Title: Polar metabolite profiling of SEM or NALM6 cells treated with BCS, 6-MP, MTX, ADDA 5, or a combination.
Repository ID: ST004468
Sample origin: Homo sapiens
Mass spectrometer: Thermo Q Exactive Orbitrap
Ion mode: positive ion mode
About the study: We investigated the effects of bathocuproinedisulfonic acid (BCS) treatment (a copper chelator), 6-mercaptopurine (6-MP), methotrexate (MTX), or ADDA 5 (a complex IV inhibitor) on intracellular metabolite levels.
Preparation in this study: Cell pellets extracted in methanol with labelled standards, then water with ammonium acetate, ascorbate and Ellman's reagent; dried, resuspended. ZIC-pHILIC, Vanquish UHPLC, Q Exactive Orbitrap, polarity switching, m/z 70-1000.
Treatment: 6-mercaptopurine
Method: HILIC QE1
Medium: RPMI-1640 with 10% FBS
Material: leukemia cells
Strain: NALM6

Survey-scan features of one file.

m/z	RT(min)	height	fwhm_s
108.068	2.86	2.5e5	25
203.175	2.86	2.4e5	14
378.169	2.86	2.4e5	77
134.081	2.86	2.3e5	13
215.074	2.86	2.2e5	41
492.013	2.86	2.2e5	22
223.071	2.86	2.2e5	61
282.115	2.86	2.1e5	40
750.542	2.86	2.1e5	22
110.071	2.86	2.0e5	14
171.112	2.89	7.3e5	27
518.256	2.89	6.6e5	27
299.123	2.89	3.9e5	19
109.076	2.89	3.6e5	10
322.139	2.89	3.5e5	14
498.878	2.89	3.5e5	26
298.139	2.89	3.1e5	33
96.044	2.89	3.1e5	13
451.025	2.89	3.1e5	19
158.081	2.89	3.0e5	29
188.055	2.89	2.7e5	22
194.044	2.89	2.4e5	22
472.914	2.89	2.3e5	18
548.228	2.89	2.2e5	24
89.071	2.89	2.2e5	16
180.065	2.89	1.9e5	13
238.089	2.89	1.9e5	16
330.336	2.89	1.9e5	14
251.185	2.89	1.9e5	29
277.081	2.89	1.7e5	14
265.081	2.89	1.7e5	18
116.070	2.89	1.7e5	35
411.096	2.92	7.4e5	18
152.081	2.92	6.4e5	16
167.092	2.92	6.0e5	14
721.505	2.92	5.5e5	26
506.256	2.92	4.7e5	38
435.219	2.92	4.1e5	29
311.123	2.92	3.9e5	19
126.066	2.92	3.1e5	40
283.055	2.92	2.3e5	11
112.087	2.92	2.3e5	32
263.102	2.92	1.8e5	13
268.081	2.92	1.8e5	10
421.334	2.92	1.7e5	14
130.159	2.92	1.7e5	8
354.227	2.92	1.6e5	13
368.108	2.92	1.5e5	16
367.059	2.92	1.5e5	16
394.124	2.94	9.2e5	19
194.092	2.94	7.2e5	18
478.952	2.94	7.0e5	22
479.944	2.94	6.8e5	25
200.055	2.94	6.4e5	14
234.133	2.94	5.3e5	21
563.052	2.94	4.2e5	22
120.047	2.94	3.9e5	13
255.108	2.94	3.8e5	13
369.092	2.94	3.6e5	24
352.113	2.94	3.5e5	32
255.097	2.94	3.5e5	29
80.020	2.94	3.5e5	16
329.133	2.94	3.1e5	13
378.075	2.94	3.0e5	37
396.139	2.94	2.9e5	24
157.035	2.94	2.7e5	8
239.138	2.94	2.5e5	38
326.134	2.94	2.3e5	19
254.084	2.94	2.3e5	13
289.102	2.94	2.3e5	30
221.055	2.94	2.2e5	16
252.097	2.94	2.1e5	26
365.092	2.94	1.9e5	35
522.026	2.94	1.9e5	21
240.097	2.94	1.7e5	29
328.077	2.94	1.5e5	16
775.601	2.94	1.5e5	16
196.108	2.97	6.4e5	27
769.555	2.97	5.6e5	26
269.076	2.97	4.6e5	24
396.198	2.97	3.9e5	22
354.074	2.97	3.6e5	16
226.082	2.97	3.4e5	11
202.180	2.97	3.2e5	17
308.123	2.97	2.6e5	27
159.076	2.97	2.2e5	18
159.157	2.97	2.2e5	24
214.180	2.97	2.1e5	38
241.150	2.97	2.0e5	11
314.134	2.97	1.9e5	24
878.876	3.00	7.5e5	16
253.081	3.00	7.0e5	14
184.108	3.00	6.5e5	13
482.904	3.00	6.1e5	21
224.102	3.00	5.7e5	22
491.104	3.00	5.1e5	30
274.091	3.00	3.8e5	11
284.123	3.00	3.8e5	27
502.242	3.00	3.1e5	27
189.065	3.00	3.0e5	13
334.112	3.00	2.9e5	14
317.097	3.00	2.8e5	11
246.097	3.00	2.6e5	19
240.086	3.00	2.6e5	40
753.560	3.00	2.5e5	34
307.092	3.00	2.4e5	13
905.891	3.00	2.4e5	14
121.039	3.00	2.1e5	22
814.628	3.00	1.9e5	13
521.196	3.00	1.6e5	19
216.086	3.02	5.7e5	16
257.058	3.02	3.1e5	6
257.065	3.05	7.8e5	24
452.927	3.05	7.6e5	19
150.055	3.05	5.1e5	21
235.068	3.05	4.7e5	16
460.041	3.05	3.8e5	14
184.084	3.05	3.6e5	16
268.092	3.05	3.3e5	54
76.039	3.05	3.2e5	8
200.091	3.05	1.7e5	24
337.113	3.05	1.7e5	14
342.129	3.05	1.6e5	11
846.903	3.08	7.4e5	14
112.039	3.08	5.0e5	24
257.095	3.08	2.9e5	21
431.092	3.08	2.8e5	27
685.020	3.08	2.6e5	17
344.097	3.08	2.5e5	10
228.086	3.08	2.3e5	27
185.081	3.10	9.4e5	16
82.052	3.10	7.2e5	16
126.093	3.10	4.0e5	16
166.108	3.10	3.6e5	53
446.009	3.13	5.3e5	46
446.003	3.13	3.6e5	22
286.139	3.13	2.4e5	24
138.078	3.13	2.3e5	19
178.069	3.13	2.0e5	10
273.071	3.13	1.9e5	16
102.091	3.13	1.8e5	27
256.967	3.13	1.7e5	13
309.126	3.13	1.5e5	11
262.092	3.13	1.5e5	8
289.065	3.16	5.1e5	16
119.060	3.16	5.0e5	21
207.073	3.16	4.7e5	11
285.107	3.16	4.5e5	48
474.009	3.16	4.5e5	21
133.076	3.16	3.7e5	35
324.118	3.16	2.3e5	22
169.085	3.16	1.5e5	13
211.088	3.18	6.4e5	14
154.073	3.18	5.6e5	14
434.100	3.18	5.3e5	11
229.118	3.18	4.6e5	17
445.945	3.18	4.3e5	49
263.069	3.18	3.5e5	10
267.083	3.18	3.4e5	32
242.113	3.18	3.3e5	30
303.070	3.18	2.8e5	17
210.092	3.18	2.6e5	10
257.050	3.18	2.5e5	17
150.068	3.18	2.3e5	21
393.121	3.18	2.0e5	6
187.071	3.18	1.9e5	13
135.101	3.18	1.5e5	13
111.066	3.21	6.6e5	16
107.060	3.21	4.1e5	24
124.078	3.21	4.0e5	13
227.048	3.21	3.7e5	37
185.157	3.21	3.5e5	13
217.081	3.21	2.7e5	11
116.070	3.21	2.3e5	21
168.088	3.21	2.0e5	24
72.068	3.24	4.3e5	14
185.056	3.24	2.0e5	27
197.103	3.24	1.8e5	14
152.070	3.26	9.1e5	13
200.102	3.26	4.8e5	17
171.084	3.26	4.3e5	14
197.063	3.26	2.3e5	38
122.060	3.26	2.2e5	19
338.156	3.26	1.9e5	27
148.060	3.26	1.3e5	22
237.086	3.26	1.3e5	8
166.040	3.26	1.2e5	14
143.053	3.26	1.2e5	14
144.065	3.29	8.9e5	13
126.055	3.29	8.4e5	19
290.086	3.29	5.7e5	14
257.088	3.29	5.3e5	40
203.074	3.29	4.3e5	14
357.092	3.29	4.3e5	19
191.100	3.29	3.8e5	32
185.064	3.29	3.2e5	14
162.102	3.29	2.5e5	22
254.077	3.29	2.5e5	13
166.103	3.29	2.3e5	25
217.106	3.29	2.2e5	24
